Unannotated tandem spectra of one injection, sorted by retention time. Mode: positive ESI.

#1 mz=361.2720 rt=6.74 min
mz | Height
:--- | :---
95.047 | 3
98.974 | 4
105.034 | 8
123.119 | 3
153.990 | 3
163.075 | 35
164.079 | 3
171.030 | 2
206.118 | 4
247.062 | 3
262.177 | 3
274.119 | 3
285.259 | 3
287.996 | 4
337.200 | 4
341.753 | 3
345.233 | 3
358.766 | 4
359.206 | 4
359.253 | 3
359.376 | 3
361.273 | 100

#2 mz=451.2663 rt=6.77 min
mz | Height
:--- | :---
87.048 | 2
89.059 | 1
136.079 | 1
137.096 | 1
143.087 | 1
145.109 | 2
160.873 | 1
177.114 | 2
198.084 | 2
210.122 | 2
235.148 | 1
243.147 | 2
263.237 | 2
274.185 | 2
301.215 | 2
333.845 | 2
395.208 | 6
413.400 | 2
434.288 | 1
435.327 | 3
449.252 | 2
451.265 | 100

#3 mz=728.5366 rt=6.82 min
mz | Height
:--- | :---
374.258 | 10
374.760 | 6
375.253 | 4
377.267 | 100
378.270 | 17
551.395 | 5
551.899 | 4

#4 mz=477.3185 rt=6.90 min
mz | Height
:--- | :---
84.081 | 7
101.062 | 7
125.096 | 8
135.117 | 7
141.019 | 11
149.132 | 8
170.020 | 6
197.080 | 11
215.020 | 13
223.059 | 14
225.038 | 10
227.017 | 7
271.080 | 8
296.885 | 8
297.086 | 9
300.066 | 7
305.295 | 9
340.267 | 7
459.346 | 8
475.201 | 9
475.343 | 12
477.320 | 100

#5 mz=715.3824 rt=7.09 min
mz | Height
:--- | :---
337.104 | 100
338.105 | 21
339.113 | 4
387.264 | 2
401.267 | 14
402.271 | 4

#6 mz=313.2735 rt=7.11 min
mz | Height
:--- | :---
81.095 | 4
85.100 | 4
95.085 | 5
105.033 | 12
106.033 | 3
107.062 | 3
109.098 | 3
119.058 | 3
130.082 | 3
141.092 | 3
149.059 | 100
150.061 | 4
161.130 | 4
185.132 | 4
195.117 | 4
227.242 | 5
239.231 | 3
257.251 | 3
264.229 | 4
295.257 | 3
311.255 | 6
313.271 | 50

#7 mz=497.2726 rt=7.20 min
mz | Height
:--- | :---
95.087 | 2
119.089 | 2
141.072 | 2
142.948 | 2
169.083 | 3
329.079 | 2
365.190 | 3
385.142 | 3
393.183 | 2
406.243 | 2
441.132 | 2
441.213 | 8
442.213 | 4
479.378 | 2
494.327 | 4
494.425 | 4
494.516 | 4
494.566 | 19
495.258 | 13
495.341 | 16
495.567 | 12
497.277 | 100

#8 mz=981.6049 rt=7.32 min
mz | Height
:--- | :---
179.067 | 4
259.034 | 5
315.097 | 11
471.180 | 2
499.242 | 4
527.242 | 3
545.255 | 3
601.312 | 100
602.317 | 28
603.315 | 6

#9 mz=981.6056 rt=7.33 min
mz | Height
:--- | :---
179.067 | 4
259.035 | 5
315.094 | 10
316.103 | 3
443.181 | 3
471.173 | 2
499.241 | 4
527.237 | 4
545.249 | 3
601.178 | 2
601.313 | 100
602.315 | 34
603.316 | 8

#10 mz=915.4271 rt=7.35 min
mz | Height
:--- | :---
179.066 | 5
247.934 | 3
259.033 | 4
315.096 | 10
316.099 | 2
471.176 | 2
499.240 | 3
527.238 | 4
545.251 | 5
601.311 | 100
602.316 | 36
603.313 | 8
789.986 | 3

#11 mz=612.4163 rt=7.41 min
mz | Height
:--- | :---
81.030 | 6
99.118 | 4
105.072 | 4
117.093 | 7
175.132 | 10
186.121 | 5
187.117 | 4
215.120 | 3
233.176 | 4
277.045 | 3
278.974 | 4
279.232 | 5
280.260 | 4
331.266 | 4
336.223 | 4
351.142 | 3
409.266 | 3
609.411 | 8
609.932 | 5
610.383 | 4
610.452 | 5
612.414 | 100

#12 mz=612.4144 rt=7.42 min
mz | Height
:--- | :---
81.031 | 6
117.089 | 4
180.991 | 8
186.124 | 5
215.149 | 4
233.184 | 3
244.153 | 4
259.026 | 5
298.242 | 5
353.096 | 3
371.240 | 5
403.289 | 3
541.394 | 4
561.241 | 5
595.324 | 4
601.421 | 4
602.410 | 3
609.375 | 3
609.939 | 9
610.193 | 3
610.436 | 9
612.415 | 100

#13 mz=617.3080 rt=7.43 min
mz | Height
:--- | :---
135.083 | 3
175.109 | 4
222.109 | 3
231.185 | 3
259.033 | 3
261.103 | 4
269.138 | 7
281.256 | 3
315.093 | 6
319.310 | 3
389.182 | 5
481.253 | 5
487.156 | 3
555.295 | 4
561.243 | 4
613.932 | 7
614.422 | 9
614.453 | 10
614.555 | 4
615.359 | 3
615.455 | 15
617.307 | 100

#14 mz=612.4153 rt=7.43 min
mz | Height
:--- | :---
87.040 | 6
97.101 | 4
99.082 | 4
117.091 | 8
164.930 | 4
165.091 | 4
179.069 | 6
186.123 | 4
215.044 | 4
215.150 | 7
269.134 | 5
272.933 | 4
279.230 | 6
301.225 | 4
302.208 | 6
389.172 | 4
505.338 | 5
595.313 | 5
609.445 | 7
609.927 | 5
610.443 | 4
612.416 | 100

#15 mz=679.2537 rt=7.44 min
mz | Height
:--- | :---
101.070 | 4
143.090 | 2
185.125 | 2
282.284 | 2
337.104 | 55
338.102 | 7
339.109 | 3
349.156 | 2
365.066 | 4
365.136 | 100
366.138 | 26
413.261 | 2
484.978 | 2
675.458 | 3
676.418 | 3
676.461 | 3
677.413 | 4
677.477 | 2

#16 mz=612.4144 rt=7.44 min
mz | Height
:--- | :---
99.079 | 3
117.088 | 8
118.095 | 3
175.134 | 7
209.056 | 3
215.148 | 3
233.175 | 4
261.221 | 3
269.137 | 3
279.230 | 5
317.169 | 4
337.103 | 3
365.126 | 3
447.808 | 3
493.366 | 3
608.862 | 3
609.321 | 7
609.404 | 7
609.944 | 8
610.393 | 5
610.438 | 6
612.416 | 100

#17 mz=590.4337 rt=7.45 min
mz | Height
:--- | :---
87.045 | 25
115.075 | 20
117.090 | 100
118.095 | 29
137.072 | 14
137.114 | 18
157.121 | 14
166.125 | 23
175.133 | 28
176.108 | 13
195.148 | 22
204.153 | 29
209.060 | 30
233.173 | 17
262.191 | 15
291.212 | 22
301.234 | 14
573.445 | 15
587.370 | 26
587.412 | 44
588.399 | 14
588.551 | 14

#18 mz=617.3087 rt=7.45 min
mz | Height
:--- | :---
135.067 | 6
149.099 | 6
153.092 | 11
177.030 | 5
179.066 | 20
197.076 | 6
215.122 | 5
222.854 | 6
232.109 | 7
269.140 | 10
275.034 | 10
282.283 | 8
315.095 | 10
331.096 | 10
389.197 | 6
401.282 | 9
613.424 | 14
613.919 | 10
614.429 | 16
614.551 | 7
615.443 | 33
617.305 | 100

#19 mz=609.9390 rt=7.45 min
mz | Height
:--- | :---
117.090 | 42
137.128 | 39
163.053 | 43
175.132 | 50
176.135 | 32
215.141 | 63
273.186 | 100
295.224 | 31
300.237 | 35
331.192 | 39
341.196 | 38
361.183 | 31
447.296 | 49
463.223 | 31
463.339 | 31
561.423 | 31
563.368 | 34
597.879 | 65
601.422 | 33
607.413 | 69
608.394 | 65
609.933 | 89

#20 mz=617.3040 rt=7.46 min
mz | Height
:--- | :---
139.073 | 4
167.068 | 4
167.104 | 4
245.140 | 4
259.031 | 4
269.135 | 5
270.145 | 4
315.098 | 7
317.172 | 6
338.129 | 3
350.182 | 3
389.169 | 7
430.120 | 3
459.264 | 4
543.224 | 4
599.421 | 5
613.411 | 5
613.919 | 14
614.459 | 3
614.510 | 4
615.451 | 20
617.307 | 100

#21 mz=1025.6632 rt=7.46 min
mz | Height
:--- | :---
99.082 | 3
311.306 | 3
367.661 | 3
456.967 | 5
529.309 | 4
551.102 | 4
551.346 | 3
559.413 | 7
712.466 | 3
736.760 | 3
921.616 | 3
932.414 | 3
949.000 | 3
979.646 | 10
980.637 | 4
1006.752 | 4
1020.694 | 4
1021.706 | 11
1022.620 | 4
1023.643 | 4
1023.710 | 4
1025.665 | 100

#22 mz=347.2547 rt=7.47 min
mz | Height
:--- | :---
131.046 | 8
137.130 | 12
149.096 | 9
163.077 | 6
164.074 | 8
269.138 | 11
285.007 | 12
327.288 | 7
345.161 | 7
347.257 | 100

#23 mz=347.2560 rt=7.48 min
mz | Height
:--- | :---
87.024 | 7
146.978 | 9
151.145 | 8
164.080 | 6
164.919 | 14
165.076 | 7
215.091 | 8
221.227 | 5
264.237 | 5
305.241 | 7
307.268 | 6
325.708 | 7
345.227 | 9
345.302 | 9
347.261 | 100

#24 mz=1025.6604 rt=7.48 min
mz | Height
:--- | :---
87.043 | 8
168.074 | 4
179.071 | 5
206.049 | 4
216.153 | 4
227.136 | 6
332.139 | 4
363.205 | 4
403.283 | 5
434.231 | 4
462.264 | 5
484.310 | 4
519.257 | 4
551.312 | 12
777.354 | 4
930.234 | 4
979.648 | 5
981.651 | 4
1020.705 | 7
1021.692 | 16
1022.695 | 11
1025.657 | 100

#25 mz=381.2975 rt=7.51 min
mz | Height
:--- | :---
86.097 | 5
95.048 | 7
95.090 | 4
101.053 | 4
109.100 | 4
113.061 | 10
133.100 | 9
175.147 | 5
179.143 | 4
179.178 | 4
221.190 | 4
221.229 | 8
223.059 | 4
233.235 | 7
247.250 | 8
269.231 | 4
285.249 | 4
303.271 | 10
321.277 | 9
331.213 | 5
379.282 | 7
381.299 | 100

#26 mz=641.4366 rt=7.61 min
mz | Height
:--- | :---
99.081 | 5
117.090 | 12
137.106 | 5
175.130 | 9
186.118 | 6
215.146 | 8
233.171 | 5
241.939 | 5
244.166 | 5
273.189 | 5
302.712 | 6
308.296 | 5
319.310 | 9
321.329 | 14
335.351 | 7
389.248 | 5
401.286 | 6
638.963 | 12
639.400 | 6
639.449 | 8
639.509 | 5
641.435 | 100

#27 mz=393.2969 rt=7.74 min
mz | Height
:--- | :---
110.103 | 5
124.088 | 7
135.117 | 7
145.107 | 12
146.104 | 6
147.121 | 10
162.100 | 8
179.037 | 10
179.178 | 7
189.166 | 5
190.137 | 6
240.096 | 6
256.118 | 5
310.263 | 6
317.254 | 6
327.274 | 5
337.101 | 10
368.868 | 6
391.222 | 5
391.393 | 6
393.300 | 100

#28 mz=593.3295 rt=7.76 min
mz | Height
:--- | :---
87.043 | 8
163.087 | 6
213.054 | 6
279.230 | 6
327.336 | 6
335.194 | 10
337.103 | 7
362.679 | 6
451.231 | 5
528.388 | 6
537.243 | 11
537.272 | 15
538.279 | 7
557.466 | 6
590.390 | 10
590.436 | 6
591.250 | 8
591.298 | 6
591.341 | 13
591.388 | 10
591.422 | 12
593.329 | 100

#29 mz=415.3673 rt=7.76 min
mz | Height
:--- | :---
90.060 | 6
97.101 | 8
112.117 | 6
125.137 | 6
145.103 | 9
149.061 | 10
151.076 | 100
153.166 | 6
159.115 | 13
161.127 | 6
177.096 | 7
191.104 | 13
192.109 | 11
205.118 | 10
219.132 | 8
255.210 | 18
273.220 | 10
309.277 | 26
310.284 | 11
315.992 | 6
413.298 | 8
413.339 | 7

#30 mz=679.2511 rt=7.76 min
mz | Height
:--- | :---
179.152 | 2
267.157 | 3
269.306 | 2
320.201 | 4
337.103 | 45
338.109 | 9
339.108 | 3
363.219 | 3
365.136 | 100
365.995 | 3
366.136 | 13
369.319 | 2
388.174 | 2
407.197 | 2
507.362 | 2
670.421 | 3
675.470 | 2
676.438 | 3
676.476 | 3
677.319 | 2
677.426 | 9
677.549 | 3

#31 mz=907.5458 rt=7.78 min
mz | Height
:--- | :---
87.045 | 6
177.128 | 3
186.138 | 4
230.048 | 3
299.148 | 3
303.705 | 4
485.348 | 5
487.387 | 4
489.339 | 5
505.337 | 3
507.313 | 3
545.377 | 4
563.351 | 4
591.291 | 3
751.517 | 3
801.348 | 3
843.399 | 3
903.474 | 3
904.635 | 10
905.503 | 6
905.598 | 5
907.548 | 100

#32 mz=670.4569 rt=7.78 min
mz | Height
:--- | :---
87.047 | 3
117.095 | 5
171.105 | 3
186.125 | 4
233.171 | 4
273.696 | 3
293.175 | 3
299.063 | 3
301.964 | 3
302.200 | 4
311.309 | 3
312.301 | 3
569.043 | 4
651.152 | 3
659.964 | 9
667.461 | 5
667.513 | 11
667.987 | 4
668.388 | 4
668.487 | 11
668.611 | 4
670.458 | 100

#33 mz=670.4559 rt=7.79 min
mz | Height
:--- | :---
101.098 | 4
117.090 | 22
195.150 | 3
215.148 | 5
233.153 | 3
265.139 | 4
273.152 | 3
302.194 | 3
334.308 | 4
403.278 | 3
471.775 | 3
484.061 | 3
621.452 | 3
649.450 | 3
663.415 | 4
667.378 | 3
667.444 | 4
667.518 | 10
667.974 | 22
668.479 | 11
668.583 | 3
670.455 | 100

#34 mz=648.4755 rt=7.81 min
mz | Height
:--- | :---
87.043 | 6
115.073 | 3
117.089 | 12
137.109 | 4
146.099 | 3
155.105 | 4
175.133 | 26
176.137 | 3
189.025 | 3
204.153 | 5
215.159 | 4
233.176 | 7
291.215 | 5
319.309 | 3
321.324 | 3
337.106 | 100
338.107 | 18
349.258 | 4
645.612 | 7
646.464 | 3
646.497 | 3
646.612 | 4

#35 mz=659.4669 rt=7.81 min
mz | Height
:--- | :---
81.031 | 25
115.075 | 16
117.091 | 100
118.095 | 19
157.121 | 16
175.132 | 41
176.139 | 9
186.124 | 45
215.144 | 37
233.178 | 25
244.165 | 46
262.185 | 12
273.188 | 17
291.216 | 10
302.209 | 21
331.224 | 9
371.245 | 13
389.252 | 11
563.387 | 16
641.448 | 9
656.436 | 9
656.526 | 10

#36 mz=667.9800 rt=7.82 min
mz | Height
:--- | :---
117.091 | 64
123.081 | 17
175.131 | 52
186.127 | 27
215.146 | 36
244.171 | 24
311.286 | 17
311.313 | 26
313.229 | 24
339.306 | 19
357.233 | 17
357.261 | 28
389.257 | 17
453.340 | 18
545.367 | 19
563.382 | 36
621.423 | 21
659.466 | 33
659.977 | 26
665.433 | 100
666.432 | 72
667.981 | 81

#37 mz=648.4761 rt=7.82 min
mz | Height
:--- | :---
99.082 | 9
117.091 | 15
135.101 | 3
166.129 | 7
175.132 | 21
176.133 | 6
204.153 | 11
233.177 | 17
262.199 | 10
308.297 | 6
309.298 | 5
337.104 | 100
337.301 | 4
338.111 | 14
339.107 | 5
351.251 | 5
543.371 | 3
557.449 | 3
644.612 | 4
645.489 | 4
645.607 | 8
646.609 | 4

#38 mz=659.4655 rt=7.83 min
mz | Height
:--- | :---
81.031 | 44
101.095 | 15
115.073 | 13
117.089 | 100
118.092 | 16
157.103 | 42
175.131 | 53
186.124 | 82
204.152 | 12
215.146 | 55
233.175 | 39
244.169 | 59
273.181 | 15
291.214 | 18
302.710 | 23
303.214 | 14
337.102 | 12
357.769 | 15
447.294 | 21
621.439 | 18
657.447 | 33
659.472 | 23

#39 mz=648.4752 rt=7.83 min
mz | Height
:--- | :---
87.045 | 4
99.078 | 5
108.086 | 10
117.089 | 19
118.092 | 6
137.107 | 7
146.112 | 4
147.116 | 4
166.129 | 4
175.134 | 11
233.176 | 20
262.192 | 4
289.201 | 4
291.222 | 4
321.319 | 5
337.104 | 100
337.271 | 4
338.110 | 17
351.261 | 4
367.266 | 7
644.592 | 3
645.617 | 7

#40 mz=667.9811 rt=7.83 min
mz | Height
:--- | :---
99.082 | 13
117.090 | 68
121.018 | 14
176.137 | 17
215.146 | 38
233.172 | 32
273.189 | 27
302.212 | 13
313.309 | 16
322.206 | 14
365.138 | 18
375.236 | 16
389.266 | 24
447.292 | 18
561.358 | 13
621.419 | 17
648.452 | 15
659.487 | 17
660.932 | 23
665.439 | 100
666.442 | 32
667.977 | 85

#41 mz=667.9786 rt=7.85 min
mz | Height
:--- | :---
81.032 | 40
101.096 | 13
117.093 | 43
142.946 | 19
159.147 | 13
175.138 | 57
186.125 | 17
215.140 | 14
233.175 | 16
244.164 | 29
273.190 | 32
282.690 | 21
311.288 | 43
313.197 | 13
357.262 | 32
360.247 | 22
621.420 | 18
659.444 | 26
659.958 | 22
665.443 | 100
666.445 | 56
667.987 | 91

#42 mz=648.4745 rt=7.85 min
mz | Height
:--- | :---
87.042 | 7
101.100 | 6
108.087 | 4
117.092 | 33
137.106 | 6
146.109 | 4
157.121 | 7
166.128 | 7
175.132 | 13
204.154 | 4
233.174 | 14
234.177 | 5
309.228 | 5
319.305 | 8
321.325 | 5
337.103 | 100
338.112 | 9
350.259 | 6
599.455 | 4
644.601 | 5
645.490 | 6
645.610 | 9

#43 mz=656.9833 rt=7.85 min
mz | Height
:--- | :---
99.080 | 23
101.098 | 16
108.082 | 29
117.090 | 100
157.103 | 19
175.132 | 14
186.125 | 31
215.152 | 41
233.175 | 31
244.165 | 17
251.174 | 14
270.721 | 11
302.204 | 11
389.254 | 26
447.295 | 38
505.335 | 12
563.372 | 11
603.403 | 12
623.430 | 13
648.935 | 17
654.424 | 14
655.469 | 14

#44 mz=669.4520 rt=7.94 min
mz | Height
:--- | :---
157.125 | 14
175.131 | 14
215.144 | 14
243.160 | 13
311.292 | 16
331.235 | 22
364.031 | 12
365.301 | 20
387.209 | 13
418.308 | 16
525.502 | 21
533.392 | 13
637.285 | 13
651.466 | 21
651.513 | 13
666.452 | 30
666.537 | 14
666.913 | 17
666.972 | 16
667.456 | 35
667.513 | 23
669.448 | 100

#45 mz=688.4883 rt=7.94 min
mz | Height
:--- | :---
117.091 | 64
148.037 | 57
164.926 | 51
186.124 | 83
199.139 | 39
201.123 | 44
213.154 | 39
215.143 | 68
233.172 | 46
279.240 | 50
337.115 | 69
363.166 | 58
371.240 | 40
373.226 | 44
442.205 | 51
446.414 | 43
610.927 | 46
684.909 | 76
685.373 | 50
685.461 | 96
685.502 | 53
686.454 | 100

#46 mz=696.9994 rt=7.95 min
mz | Height
:--- | :---
117.091 | 100
133.107 | 28
138.086 | 31
148.993 | 56
186.126 | 55
213.143 | 28
302.209 | 50
303.254 | 42
331.040 | 27
331.232 | 45
337.102 | 92
487.363 | 31
523.259 | 28
622.424 | 29
661.488 | 31
662.712 | 26
667.936 | 28
693.469 | 39
694.393 | 52
694.513 | 56
694.772 | 32
697.005 | 77

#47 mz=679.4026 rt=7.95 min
mz | Height
:--- | :---
117.088 | 18
131.073 | 3
173.124 | 6
175.133 | 5
227.097 | 4
233.173 | 6
262.189 | 4
289.021 | 4
335.170 | 4
337.103 | 47
338.105 | 8
364.738 | 4
365.136 | 100
365.691 | 5
366.080 | 4
366.136 | 29
537.668 | 4
549.265 | 4
670.423 | 4
676.439 | 4
677.409 | 17
679.410 | 54

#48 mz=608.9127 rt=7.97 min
mz | Height
:--- | :---
87.043 | 100
117.088 | 14
123.120 | 19
149.060 | 14
157.100 | 14
157.124 | 13
159.138 | 14
229.143 | 28
277.216 | 12
312.883 | 21
316.206 | 18
365.129 | 16
376.256 | 14
421.338 | 16
507.259 | 14
575.392 | 13
580.453 | 14
605.427 | 20
606.426 | 25
606.528 | 13
607.389 | 19
608.907 | 69

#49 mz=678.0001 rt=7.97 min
mz | Height
:--- | :---
117.090 | 25
175.133 | 13
176.131 | 4
204.156 | 11
233.002 | 6
235.175 | 4
243.098 | 6
251.185 | 6
283.242 | 5
293.219 | 4
309.272 | 5
323.205 | 6
337.106 | 40
338.105 | 9
365.137 | 100
366.144 | 10
367.143 | 6
639.449 | 5
674.910 | 7
675.257 | 7
675.379 | 5
675.507 | 4

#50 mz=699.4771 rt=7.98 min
mz | Height
:--- | :---
81.032 | 3
117.089 | 9
175.126 | 8
176.137 | 4
186.125 | 9
215.143 | 6
233.173 | 8
241.152 | 3
244.164 | 5
255.157 | 3
326.888 | 3
389.246 | 3
401.230 | 3
472.312 | 4
679.461 | 4
688.493 | 7
689.006 | 5
696.481 | 3
697.004 | 17
697.430 | 4
697.494 | 13
699.478 | 100

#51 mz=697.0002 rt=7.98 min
mz | Height
:--- | :---
101.095 | 20
105.041 | 18
117.087 | 34
175.133 | 36
176.137 | 23
186.123 | 30
215.137 | 25
233.173 | 21
244.171 | 40
264.125 | 18
273.186 | 24
349.270 | 18
357.222 | 20
360.740 | 23
381.113 | 21
389.239 | 24
688.486 | 19
689.025 | 18
689.494 | 44
692.447 | 26
694.527 | 23
696.996 | 100

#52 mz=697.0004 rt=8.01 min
mz | Height
:--- | :---
117.091 | 54
175.135 | 39
176.131 | 12
215.146 | 31
244.161 | 23
273.183 | 19
302.210 | 31
311.293 | 11
389.253 | 28
447.306 | 21
505.332 | 11
561.457 | 13
621.418 | 10
686.007 | 17
688.487 | 19
688.999 | 37
689.477 | 11
693.513 | 14
694.517 | 14
695.015 | 12
695.451 | 22
697.003 | 100

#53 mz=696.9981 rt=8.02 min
mz | Height
:--- | :---
101.098 | 15
117.071 | 18
117.092 | 42
175.130 | 25
186.128 | 50
215.147 | 37
233.174 | 31
244.169 | 43
291.211 | 26
311.301 | 17
312.299 | 15
389.265 | 27
418.287 | 18
447.301 | 19
505.357 | 24
563.359 | 15
619.406 | 16
668.415 | 15
688.496 | 20
694.535 | 19
695.426 | 15
697.000 | 100

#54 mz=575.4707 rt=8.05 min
mz | Height
:--- | :---
81.074 | 11
99.079 | 14
113.102 | 12
139.108 | 10
149.130 | 18
151.115 | 12
177.129 | 14
189.116 | 12
195.141 | 10
252.229 | 10
263.241 | 19
266.270 | 11
277.217 | 80
278.222 | 22
279.230 | 14
295.228 | 60
319.316 | 14
321.331 | 16
557.462 | 22
572.550 | 100
573.355 | 18
573.560 | 28

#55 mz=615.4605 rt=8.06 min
mz | Height
:--- | :---
87.045 | 6
89.060 | 7
203.124 | 9
315.217 | 8
319.202 | 7
319.310 | 9
327.231 | 6
335.219 | 14
335.309 | 6
337.238 | 11
425.328 | 7
442.388 | 7
443.398 | 7
445.337 | 8
555.459 | 7
611.887 | 12
612.389 | 12
612.494 | 13
612.921 | 18
613.342 | 8
613.447 | 12
615.458 | 100

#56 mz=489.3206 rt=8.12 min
mz | Height
:--- | :---
83.085 | 8
105.068 | 6
121.100 | 7
131.085 | 8
165.093 | 12
166.099 | 6
192.158 | 12
240.173 | 6
242.155 | 14
320.256 | 8
403.231 | 9
406.164 | 8
424.372 | 7
429.283 | 6
429.310 | 6
446.379 | 9
447.715 | 7
449.306 | 11
456.341 | 7
471.412 | 6
487.413 | 11
489.318 | 100

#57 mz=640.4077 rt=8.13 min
mz | Height
:--- | :---
87.045 | 22
88.046 | 7
137.109 | 6
251.982 | 6
283.264 | 6
308.293 | 11
319.307 | 10
321.318 | 6
326.203 | 6
335.300 | 13
337.103 | 5
457.273 | 6
485.310 | 5
617.395 | 6
621.499 | 5
637.391 | 11
637.506 | 6
637.939 | 8
638.365 | 10
638.421 | 14
638.563 | 6
640.411 | 100

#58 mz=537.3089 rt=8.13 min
mz | Height
:--- | :---
81.069 | 5
117.090 | 5
157.130 | 5
237.148 | 5
273.047 | 5
275.171 | 6
282.246 | 5
282.282 | 10
311.252 | 5
332.245 | 6
337.107 | 5
348.287 | 4
349.262 | 6
434.978 | 6
478.417 | 6
500.239 | 5
518.374 | 7
534.373 | 6
534.440 | 9
535.331 | 8
535.388 | 12
537.311 | 100

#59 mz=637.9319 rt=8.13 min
mz | Height
:--- | :---
87.045 | 100
89.059 | 21
145.089 | 33
159.033 | 16
198.122 | 15
200.117 | 40
203.130 | 35
227.166 | 17
229.139 | 33
238.988 | 17
261.177 | 16
296.700 | 18
308.258 | 15
321.323 | 27
323.129 | 14
365.928 | 19
389.249 | 15
417.243 | 15
538.278 | 16
635.386 | 37
635.442 | 72
637.932 | 75

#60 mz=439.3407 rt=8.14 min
mz | Height
:--- | :---
107.046 | 2
109.101 | 2
127.146 | 2
145.915 | 2
147.075 | 2
153.090 | 2
157.083 | 3
163.078 | 2
170.120 | 2
173.006 | 2
203.187 | 2
218.195 | 2
264.206 | 3
273.194 | 2
282.905 | 4
313.306 | 3
355.300 | 2
419.391 | 2
423.323 | 2
437.141 | 2
437.335 | 5
439.339 | 100

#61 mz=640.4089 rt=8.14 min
mz | Height
:--- | :---
81.031 | 9
87.042 | 43
145.084 | 4
258.166 | 9
287.683 | 5
308.301 | 9
319.310 | 5
325.197 | 5
335.302 | 6
338.108 | 5
375.190 | 5
617.398 | 6
617.887 | 5
619.431 | 7
634.748 | 5
637.388 | 8
637.429 | 8
637.928 | 22
638.388 | 6
638.435 | 16
638.603 | 5
640.408 | 100

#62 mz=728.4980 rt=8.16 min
mz | Height
:--- | :---
117.091 | 11
175.129 | 11
186.125 | 5
195.142 | 3
215.147 | 3
233.174 | 5
235.157 | 4
244.167 | 3
273.186 | 3
389.781 | 3
674.480 | 3
717.518 | 3
724.600 | 8
724.967 | 5
725.536 | 3
725.609 | 5
725.838 | 3
726.021 | 26
726.161 | 4
726.523 | 14
726.604 | 5
728.499 | 100

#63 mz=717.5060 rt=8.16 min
mz | Height
:--- | :---
81.030 | 29
99.081 | 18
117.088 | 81
175.132 | 99
186.123 | 100
215.140 | 18
216.146 | 15
233.174 | 69
244.165 | 60
291.212 | 19
302.713 | 18
360.254 | 14
414.300 | 17
429.286 | 15
448.295 | 16
603.420 | 16
619.433 | 18
679.465 | 16
713.440 | 16
715.492 | 17
715.534 | 15
715.568 | 15

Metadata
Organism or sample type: Homo sapiens
Acquired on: maXis
Sample: material: feces
Dataset: Danone fermentation study
